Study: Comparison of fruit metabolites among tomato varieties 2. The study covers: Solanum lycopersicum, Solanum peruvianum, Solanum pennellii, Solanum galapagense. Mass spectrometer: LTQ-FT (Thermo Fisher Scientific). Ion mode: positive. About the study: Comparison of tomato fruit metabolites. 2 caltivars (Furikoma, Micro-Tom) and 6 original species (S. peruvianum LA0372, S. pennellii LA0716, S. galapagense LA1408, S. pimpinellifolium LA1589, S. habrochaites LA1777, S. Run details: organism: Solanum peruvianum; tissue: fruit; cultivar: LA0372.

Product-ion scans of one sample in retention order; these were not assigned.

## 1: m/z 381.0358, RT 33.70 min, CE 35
| m/z | rel. int. |
|---|---|
| 311.972 | 334 |
| 312.948 | 999 |

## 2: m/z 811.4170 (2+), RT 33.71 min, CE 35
| m/z | rel. int. |
|---|---|
| 665.919 | 45 |
| 666.522 | 148 |
| 671.745 | 32 |
| 680.216 | 551 |
| 681.017 | 178 |
| 722.766 | 87 |
| 723.462 | 51 |
| 727.789 | 36 |
| 728.390 | 40 |
| 736.775 | 999 |
| 737.480 | 314 |
| 788.352 | 191 |
| 789.155 | 92 |
| 793.577 | 110 |
| 794.506 | 37 |
| 801.774 | 29 |
| 802.461 | 23 |
| 994.552 | 25 |
| 995.496 | 50 |
| 1065.480 | 53 |
| 1066.510 | 76 |
| 1067.379 | 31 |
| 1164.574 | 76 |
| 1165.535 | 202 |
| 1166.541 | 63 |
| 1221.485 | 37 |
| 1222.538 | 81 |
| 1223.574 | 34 |

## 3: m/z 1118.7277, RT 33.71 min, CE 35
| m/z | rel. int. |
|---|---|
| 373.333 | 125 |
| 388.056 | 301 |
| 444.433 | 215 |
| 485.303 | 234 |
| 648.960 | 315 |
| 666.568 | 175 |
| 682.332 | 215 |
| 776.371 | 334 |
| 1082.770 | 999 |
| 1090.933 | 99 |
| 1100.670 | 681 |

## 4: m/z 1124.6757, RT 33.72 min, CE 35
| m/z | rel. int. |
|---|---|
| 994.897 | 21 |
| 995.630 | 60 |
| 1038.627 | 31 |
| 1065.817 | 209 |
| 1066.646 | 999 |
| 1067.583 | 22 |
| 1096.577 | 38 |
| 1105.818 | 44 |
| 1106.607 | 247 |

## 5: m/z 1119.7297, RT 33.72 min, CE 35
| m/z | rel. int. |
|---|---|
| 567.648 | 999 |
| 666.411 | 977 |
| 891.630 | 459 |
| 972.577 | 517 |
| 1075.343 | 805 |
| 1101.305 | 826 |

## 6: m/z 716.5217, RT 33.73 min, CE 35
| m/z | rel. int. |
|---|---|
| 575.413 | 999 |

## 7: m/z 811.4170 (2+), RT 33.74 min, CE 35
| m/z | rel. int. |
|---|---|
| 308.281 | 21 |
| 666.238 | 110 |
| 667.013 | 35 |
| 680.241 | 404 |
| 681.034 | 114 |
| 722.934 | 134 |
| 727.826 | 25 |
| 728.445 | 22 |
| 736.909 | 999 |
| 737.902 | 43 |
| 788.544 | 201 |
| 793.258 | 48 |
| 794.016 | 69 |
| 994.491 | 24 |
| 995.463 | 44 |
| 1065.707 | 37 |
| 1066.555 | 80 |
| 1164.563 | 58 |
| 1165.501 | 151 |
| 1166.493 | 45 |
| 1221.431 | 25 |
| 1222.568 | 63 |
| 1359.570 | 23 |

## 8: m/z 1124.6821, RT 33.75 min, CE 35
| m/z | rel. int. |
|---|---|
| 864.429 | 22 |
| 994.711 | 20 |
| 995.582 | 69 |
| 1038.613 | 37 |
| 1065.757 | 180 |
| 1066.624 | 999 |
| 1067.525 | 53 |
| 1096.629 | 36 |
| 1106.056 | 67 |
| 1106.750 | 225 |

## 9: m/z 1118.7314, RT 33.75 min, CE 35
| m/z | rel. int. |
|---|---|
| 404.484 | 495 |
| 521.144 | 86 |
| 611.426 | 127 |
| 794.129 | 999 |
| 795.384 | 282 |
| 908.321 | 267 |
| 1060.885 | 241 |
| 1090.473 | 289 |

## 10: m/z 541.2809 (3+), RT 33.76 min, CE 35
| m/z | rel. int. |
|---|---|
| 482.048 | 30 |
| 491.302 | 193 |
| 497.885 | 74 |
| 509.665 | 122 |
| 525.680 | 98 |
| 583.212 | 21 |
| 680.063 | 83 |
| 736.267 | 999 |
| 736.919 | 648 |

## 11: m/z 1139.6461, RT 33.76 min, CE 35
| m/z | rel. int. |
|---|---|
| 1010.605 | 45 |
| 1053.670 | 35 |
| 1081.553 | 999 |
| 1082.611 | 37 |
| 1111.503 | 24 |
| 1121.541 | 390 |

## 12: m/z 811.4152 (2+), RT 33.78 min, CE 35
| m/z | rel. int. |
|---|---|
| 665.968 | 41 |
| 666.568 | 83 |
| 680.253 | 400 |
| 680.949 | 121 |
| 723.085 | 106 |
| 728.132 | 50 |
| 736.921 | 999 |
| 737.901 | 33 |
| 788.519 | 149 |
| 793.369 | 33 |
| 793.997 | 76 |
| 802.125 | 41 |
| 994.374 | 23 |
| 995.424 | 27 |
| 1065.549 | 36 |
| 1066.528 | 67 |
| 1164.471 | 56 |
| 1165.505 | 150 |
| 1166.565 | 41 |
| 1221.558 | 24 |
| 1222.565 | 57 |

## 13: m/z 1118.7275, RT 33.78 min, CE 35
| m/z | rel. int. |
|---|---|
| 376.952 | 83 |
| 485.680 | 999 |
| 505.146 | 144 |
| 531.065 | 139 |
| 665.119 | 77 |
| 849.605 | 354 |
| 864.669 | 207 |
| 931.365 | 186 |
| 1071.815 | 164 |

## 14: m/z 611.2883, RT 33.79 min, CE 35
| m/z | rel. int. |
|---|---|
| 195.047 | 122 |
| 196.091 | 91 |
| 197.160 | 29 |
| 236.203 | 64 |
| 237.200 | 67 |
| 238.217 | 24 |
| 350.154 | 22 |
| 365.099 | 46 |
| 366.127 | 107 |
| 367.271 | 107 |
| 368.238 | 44 |
| 369.234 | 63 |
| 370.204 | 107 |
| 397.295 | 364 |
| 398.300 | 547 |
| 399.317 | 906 |
| 406.260 | 28 |
| 415.275 | 40 |
| 436.160 | 54 |
| 437.169 | 84 |
| 438.131 | 146 |
| 448.303 | 170 |
| 449.257 | 572 |
| 450.215 | 999 |
| 578.538 | 30 |
| 579.315 | 402 |
| 593.327 | 68 |
| 594.345 | 60 |

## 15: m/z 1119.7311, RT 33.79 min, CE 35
| m/z | rel. int. |
|---|---|
| 682.438 | 881 |
| 778.098 | 229 |
| 879.359 | 999 |
| 908.057 | 340 |
| 1043.492 | 364 |
| 1083.449 | 481 |
| 1091.718 | 336 |

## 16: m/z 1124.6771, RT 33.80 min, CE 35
| m/z | rel. int. |
|---|---|
| 864.557 | 20 |
| 994.520 | 37 |
| 995.612 | 71 |
| 1038.565 | 33 |
| 1065.570 | 397 |
| 1066.587 | 999 |
| 1067.553 | 32 |
| 1096.616 | 35 |
| 1105.870 | 115 |
| 1106.694 | 248 |

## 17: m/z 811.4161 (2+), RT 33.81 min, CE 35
| m/z | rel. int. |
|---|---|
| 308.166 | 26 |
| 666.221 | 172 |
| 666.949 | 38 |
| 679.775 | 98 |
| 680.467 | 456 |
| 681.454 | 32 |
| 722.464 | 29 |
| 723.086 | 145 |
| 727.713 | 38 |
| 736.777 | 999 |
| 737.475 | 283 |
| 788.512 | 241 |
| 793.231 | 50 |
| 794.035 | 64 |
| 802.015 | 43 |
| 995.405 | 43 |
| 1065.583 | 45 |
| 1066.499 | 64 |
| 1067.527 | 20 |
| 1164.474 | 66 |
| 1165.554 | 173 |
| 1166.549 | 48 |
| 1222.538 | 80 |
| 1223.400 | 25 |

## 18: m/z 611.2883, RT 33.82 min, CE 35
| m/z | rel. int. |
|---|---|
| 195.178 | 135 |
| 196.099 | 108 |
| 197.120 | 64 |
| 225.268 | 31 |
| 236.202 | 61 |
| 237.136 | 57 |
| 365.284 | 40 |
| 366.323 | 128 |
| 367.282 | 97 |
| 368.335 | 54 |
| 369.320 | 78 |
| 370.207 | 81 |
| 397.239 | 342 |
| 398.272 | 711 |
| 399.256 | 999 |
| 415.347 | 25 |
| 435.083 | 45 |
| 436.223 | 58 |
| 437.201 | 96 |
| 438.234 | 93 |
| 448.213 | 178 |
| 449.203 | 623 |
| 450.226 | 962 |
| 578.093 | 23 |
| 579.256 | 487 |
| 580.156 | 22 |
| 593.354 | 40 |
| 594.356 | 54 |

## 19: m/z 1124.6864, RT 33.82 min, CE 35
| m/z | rel. int. |
|---|---|
| 995.591 | 58 |
| 1038.585 | 40 |
| 1065.780 | 148 |
| 1066.611 | 999 |
| 1067.583 | 35 |
| 1096.665 | 35 |
| 1106.551 | 260 |

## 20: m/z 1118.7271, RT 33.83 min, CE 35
| m/z | rel. int. |
|---|---|
| 411.985 | 610 |
| 454.087 | 79 |
| 457.499 | 377 |
| 485.245 | 327 |
| 535.533 | 207 |
| 665.504 | 193 |
| 681.319 | 107 |
| 810.637 | 94 |
| 956.304 | 66 |
| 1023.795 | 178 |
| 1041.599 | 335 |
| 1060.700 | 107 |
| 1066.230 | 104 |
| 1100.484 | 999 |

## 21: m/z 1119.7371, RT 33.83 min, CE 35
| m/z | rel. int. |
|---|---|
| 602.211 | 233 |
| 654.226 | 803 |
| 667.362 | 326 |
| 1001.599 | 999 |
| 1049.981 | 221 |
| 1063.867 | 150 |

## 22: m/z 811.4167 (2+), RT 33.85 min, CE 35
| m/z | rel. int. |
|---|---|
| 308.297 | 37 |
| 456.247 | 20 |
| 538.089 | 21 |
| 666.213 | 139 |
| 666.923 | 34 |
| 680.259 | 538 |
| 681.001 | 189 |
| 722.810 | 125 |
| 723.414 | 40 |
| 728.095 | 91 |
| 736.403 | 261 |
| 737.033 | 999 |
| 737.977 | 72 |
| 779.750 | 27 |
| 788.525 | 234 |
| 793.400 | 28 |
| 794.002 | 85 |
| 802.193 | 44 |
| 995.340 | 43 |
| 1065.365 | 29 |
| 1066.465 | 75 |
| 1164.595 | 109 |
| 1165.531 | 154 |
| 1166.569 | 58 |
| 1221.668 | 39 |
| 1222.537 | 76 |

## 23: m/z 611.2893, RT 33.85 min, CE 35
| m/z | rel. int. |
|---|---|
| 174.197 | 25 |
| 195.060 | 94 |
| 196.109 | 95 |
| 197.211 | 43 |
| 224.138 | 23 |
| 236.159 | 55 |
| 237.221 | 49 |
| 338.269 | 27 |
| 365.275 | 60 |
| 366.189 | 85 |
| 367.330 | 90 |
| 368.307 | 60 |
| 369.182 | 67 |
| 370.227 | 106 |
| 397.217 | 289 |
| 398.248 | 564 |
| 399.263 | 792 |
| 415.297 | 31 |
| 436.127 | 56 |
| 437.211 | 67 |
| 438.253 | 144 |
| 448.246 | 137 |
| 449.247 | 556 |
| 450.246 | 999 |
| 578.808 | 113 |
| 579.447 | 319 |
| 593.405 | 47 |
| 594.283 | 42 |

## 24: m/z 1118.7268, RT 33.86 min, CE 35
| m/z | rel. int. |
|---|---|
| 407.369 | 213 |
| 504.087 | 468 |
| 518.215 | 826 |
| 531.374 | 346 |
| 605.082 | 317 |
| 647.432 | 601 |
| 663.288 | 999 |
| 693.535 | 273 |
| 809.429 | 265 |
| 999.357 | 161 |
| 1015.838 | 265 |
| 1100.597 | 799 |

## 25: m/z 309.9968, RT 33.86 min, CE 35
| m/z | rel. int. |
|---|---|
| 175.040 | 33 |
| 176.993 | 59 |
| 180.080 | 27 |
| 201.930 | 67 |
| 204.001 | 175 |
| 208.144 | 50 |
| 209.162 | 46 |
| 210.183 | 30 |
| 211.129 | 29 |
| 224.993 | 24 |
| 240.043 | 24 |
| 244.034 | 274 |
| 245.073 | 39 |
| 246.053 | 552 |
| 246.992 | 88 |
| 267.935 | 395 |
| 281.979 | 999 |

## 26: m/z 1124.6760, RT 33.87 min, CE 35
| m/z | rel. int. |
|---|---|
| 864.582 | 21 |
| 995.619 | 68 |
| 1038.674 | 34 |
| 1065.834 | 156 |
| 1066.597 | 999 |
| 1067.581 | 36 |
| 1096.520 | 45 |
| 1105.916 | 24 |
| 1106.619 | 266 |

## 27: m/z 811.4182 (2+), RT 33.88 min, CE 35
| m/z | rel. int. |
|---|---|
| 665.801 | 37 |
| 666.447 | 158 |
| 680.250 | 502 |
| 680.991 | 170 |
| 722.781 | 117 |
| 723.501 | 47 |
| 728.157 | 50 |
| 736.457 | 254 |
| 737.088 | 999 |
| 788.580 | 206 |
| 793.611 | 94 |
| 794.356 | 38 |
| 801.915 | 30 |
| 994.420 | 26 |
| 995.406 | 30 |
| 1065.451 | 49 |
| 1066.440 | 82 |
| 1164.637 | 104 |
| 1165.509 | 175 |
| 1166.470 | 48 |
| 1221.485 | 24 |
| 1222.529 | 73 |
| 1223.528 | 34 |

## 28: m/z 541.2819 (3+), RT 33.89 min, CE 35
| m/z | rel. int. |
|---|---|
| 491.400 | 125 |
| 497.899 | 43 |
| 509.757 | 92 |
| 525.570 | 49 |
| 680.025 | 43 |
| 736.606 | 999 |

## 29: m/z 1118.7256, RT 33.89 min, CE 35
| m/z | rel. int. |
|---|---|
| 607.063 | 268 |
| 663.485 | 515 |
| 679.399 | 382 |
| 719.253 | 999 |
| 795.460 | 355 |
| 989.578 | 715 |
| 1060.516 | 326 |
| 1083.524 | 527 |
| 1100.746 | 356 |

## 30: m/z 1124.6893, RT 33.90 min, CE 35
| m/z | rel. int. |
|---|---|
| 994.571 | 32 |
| 995.577 | 73 |
| 1038.596 | 32 |
| 1065.556 | 437 |
| 1066.566 | 999 |
| 1067.627 | 31 |
| 1096.610 | 30 |
| 1105.748 | 119 |
| 1106.648 | 231 |

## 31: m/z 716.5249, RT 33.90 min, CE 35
| m/z | rel. int. |
|---|---|
| 575.478 | 999 |

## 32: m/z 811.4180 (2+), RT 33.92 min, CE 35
| m/z | rel. int. |
|---|---|
| 666.153 | 66 |
| 667.003 | 38 |
| 680.233 | 381 |
| 680.974 | 151 |
| 722.828 | 98 |
| 723.585 | 37 |
| 728.139 | 72 |
| 736.933 | 999 |
| 738.103 | 25 |
| 788.495 | 158 |
| 789.432 | 28 |
| 793.624 | 73 |
| 802.311 | 37 |
| 994.485 | 23 |
| 995.452 | 26 |
| 1065.448 | 23 |
| 1066.511 | 44 |
| 1164.548 | 62 |
| 1165.521 | 129 |
| 1166.497 | 50 |
| 1221.634 | 28 |
| 1222.682 | 52 |
| 1223.580 | 27 |

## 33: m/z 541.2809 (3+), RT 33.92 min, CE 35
| m/z | rel. int. |
|---|---|
| 491.331 | 122 |
| 497.841 | 44 |
| 509.684 | 90 |
| 525.640 | 64 |
| 582.892 | 23 |
| 679.997 | 45 |
| 736.520 | 999 |
| 737.436 | 21 |

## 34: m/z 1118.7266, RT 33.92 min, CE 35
| m/z | rel. int. |
|---|---|
| 584.116 | 112 |
| 593.601 | 122 |
| 617.372 | 205 |
| 648.205 | 999 |
| 681.624 | 677 |
| 746.133 | 220 |
| 795.550 | 269 |
| 799.491 | 123 |
| 1081.991 | 593 |
| 1089.152 | 741 |
| 1100.451 | 820 |

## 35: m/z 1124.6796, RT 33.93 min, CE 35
| m/z | rel. int. |
|---|---|
| 863.570 | 21 |
| 864.617 | 26 |
| 994.487 | 43 |
| 995.521 | 71 |
| 1037.693 | 25 |
| 1038.633 | 35 |
| 1065.593 | 571 |
| 1066.609 | 999 |
| 1067.543 | 25 |
| 1096.656 | 29 |
| 1105.644 | 126 |
| 1106.615 | 255 |

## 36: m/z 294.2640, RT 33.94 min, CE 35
| m/z | rel. int. |
|---|---|
| 173.116 | 35 |
| 249.030 | 999 |

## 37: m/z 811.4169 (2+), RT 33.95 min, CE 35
| m/z | rel. int. |
|---|---|
| 308.269 | 22 |
| 439.109 | 20 |
| 665.812 | 48 |
| 666.561 | 106 |
| 680.368 | 619 |
| 681.571 | 25 |
| 722.762 | 108 |
| 723.436 | 43 |
| 727.655 | 34 |
| 736.759 | 999 |
| 737.464 | 288 |
| 788.501 | 191 |
| 793.495 | 85 |
| 794.351 | 44 |
| 802.155 | 27 |
| 994.426 | 26 |
| 995.368 | 34 |
| 1065.546 | 41 |
| 1066.528 | 77 |
| 1164.466 | 85 |
| 1165.489 | 178 |
| 1166.531 | 56 |
| 1221.425 | 23 |
| 1222.510 | 71 |
| 1223.553 | 26 |

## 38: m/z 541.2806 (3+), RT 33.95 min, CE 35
| m/z | rel. int. |
|---|---|
| 491.337 | 123 |
| 497.736 | 46 |
| 509.773 | 99 |
| 525.676 | 64 |
| 582.763 | 20 |
| 680.046 | 49 |
| 736.497 | 999 |
| 737.406 | 27 |

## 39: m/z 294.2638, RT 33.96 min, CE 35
| m/z | rel. int. |
|---|---|
| 173.095 | 33 |
| 249.066 | 999 |

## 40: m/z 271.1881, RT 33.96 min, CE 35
| m/z | rel. int. |
|---|---|
| 114.922 | 25 |
| 121.062 | 22 |
| 127.070 | 25 |
| 129.091 | 66 |
| 159.202 | 51 |
| 169.170 | 20 |
| 211.270 | 85 |
| 234.810 | 36 |
| 253.116 | 999 |

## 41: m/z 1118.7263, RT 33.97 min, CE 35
| m/z | rel. int. |
|---|---|
| 344.652 | 145 |
| 502.510 | 71 |
| 634.370 | 314 |
| 662.912 | 162 |
| 681.411 | 451 |
| 771.399 | 711 |
| 795.261 | 357 |
| 874.628 | 109 |
| 890.483 | 185 |
| 898.224 | 209 |
| 987.396 | 309 |
| 1025.767 | 999 |

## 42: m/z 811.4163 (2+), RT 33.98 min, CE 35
| m/z | rel. int. |
|---|---|
| 665.807 | 28 |
| 666.578 | 95 |
| 680.243 | 418 |
| 680.998 | 122 |
| 722.954 | 153 |
| 728.019 | 65 |
| 736.265 | 115 |
| 736.984 | 999 |
| 737.982 | 29 |
| 788.505 | 216 |
| 793.342 | 23 |
| 794.003 | 73 |
| 994.512 | 28 |
| 995.534 | 38 |
| 1065.404 | 38 |
| 1066.494 | 58 |
| 1164.477 | 65 |
| 1165.471 | 178 |
| 1166.488 | 51 |
| 1222.432 | 72 |
| 1223.502 | 30 |

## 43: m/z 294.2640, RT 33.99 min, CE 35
| m/z | rel. int. |
|---|---|
| 173.132 | 28 |
| 249.106 | 999 |

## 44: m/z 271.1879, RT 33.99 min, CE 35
| m/z | rel. int. |
|---|---|
| 131.156 | 52 |
| 141.992 | 45 |
| 143.113 | 63 |
| 147.115 | 232 |
| 171.121 | 22 |
| 184.154 | 74 |
| 187.182 | 40 |
| 193.243 | 39 |
| 197.015 | 79 |
| 229.285 | 185 |
| 242.906 | 68 |
| 253.274 | 999 |
| 254.307 | 100 |

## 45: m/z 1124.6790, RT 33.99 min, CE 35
| m/z | rel. int. |
|---|---|
| 995.554 | 80 |
| 1038.645 | 44 |
| 1065.750 | 213 |
| 1066.611 | 999 |
| 1067.578 | 30 |
| 1096.715 | 32 |
| 1105.854 | 34 |
| 1106.663 | 237 |

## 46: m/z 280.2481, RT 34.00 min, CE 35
| m/z | rel. int. |
|---|---|
| 202.058 | 24 |
| 244.084 | 59 |
| 249.026 | 999 |
| 265.041 | 29 |

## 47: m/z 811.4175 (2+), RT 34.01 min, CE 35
| m/z | rel. int. |
|---|---|
| 308.170 | 38 |
| 665.787 | 27 |
| 666.509 | 145 |
| 671.681 | 28 |
| 680.233 | 524 |
| 680.947 | 159 |
| 722.822 | 104 |
| 723.501 | 61 |
| 728.001 | 61 |
| 736.736 | 999 |
| 737.473 | 313 |
| 788.346 | 148 |
| 788.954 | 80 |
| 793.000 | 29 |
| 793.762 | 82 |
| 794.398 | 26 |
| 802.044 | 50 |
| 994.488 | 26 |
| 995.456 | 43 |
| 1065.551 | 39 |
| 1066.435 | 80 |
| 1067.341 | 28 |
| 1164.483 | 57 |
| 1165.541 | 193 |
| 1166.607 | 56 |
| 1221.653 | 35 |
| 1222.578 | 80 |
| 1223.601 | 39 |

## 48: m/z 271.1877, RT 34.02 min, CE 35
| m/z | rel. int. |
|---|---|
| 127.156 | 73 |
| 139.127 | 46 |
| 143.165 | 158 |
| 145.838 | 46 |
| 168.025 | 27 |
| 171.053 | 49 |
| 200.191 | 27 |
| 207.056 | 55 |
| 211.182 | 98 |
| 213.023 | 29 |
| 227.133 | 33 |
| 229.131 | 192 |
| 229.739 | 33 |
| 243.162 | 25 |
| 250.144 | 28 |
| 253.178 | 999 |
| 253.946 | 21 |
| 262.294 | 117 |

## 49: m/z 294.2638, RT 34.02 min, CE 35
| m/z | rel. int. |
|---|---|
| 173.053 | 30 |
| 249.146 | 999 |

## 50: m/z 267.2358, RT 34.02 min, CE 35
| m/z | rel. int. |
|---|---|
| 81.104 | 60 |
| 105.137 | 74 |
| 121.118 | 327 |
| 124.060 | 33 |
| 129.097 | 54 |
| 137.143 | 49 |
| 147.152 | 76 |
| 155.103 | 44 |
| 166.047 | 70 |
| 176.026 | 32 |
| 177.156 | 33 |
| 186.106 | 36 |
| 193.171 | 34 |
| 202.151 | 111 |
| 203.075 | 220 |
| 204.102 | 108 |
| 211.060 | 98 |
| 222.028 | 81 |
| 223.217 | 80 |
| 224.794 | 98 |
| 231.258 | 156 |
| 238.262 | 134 |
| 239.226 | 330 |
| 240.063 | 355 |
| 245.973 | 35 |
| 249.225 | 531 |
| 250.178 | 595 |
| 258.266 | 999 |

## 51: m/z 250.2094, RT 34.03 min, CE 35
| m/z | rel. int. |
|---|---|
| 115.044 | 268 |
| 115.997 | 226 |
| 117.148 | 112 |
| 118.142 | 37 |
| 134.131 | 38 |
| 173.109 | 570 |
| 174.145 | 999 |
| 232.186 | 65 |
| 235.150 | 22 |
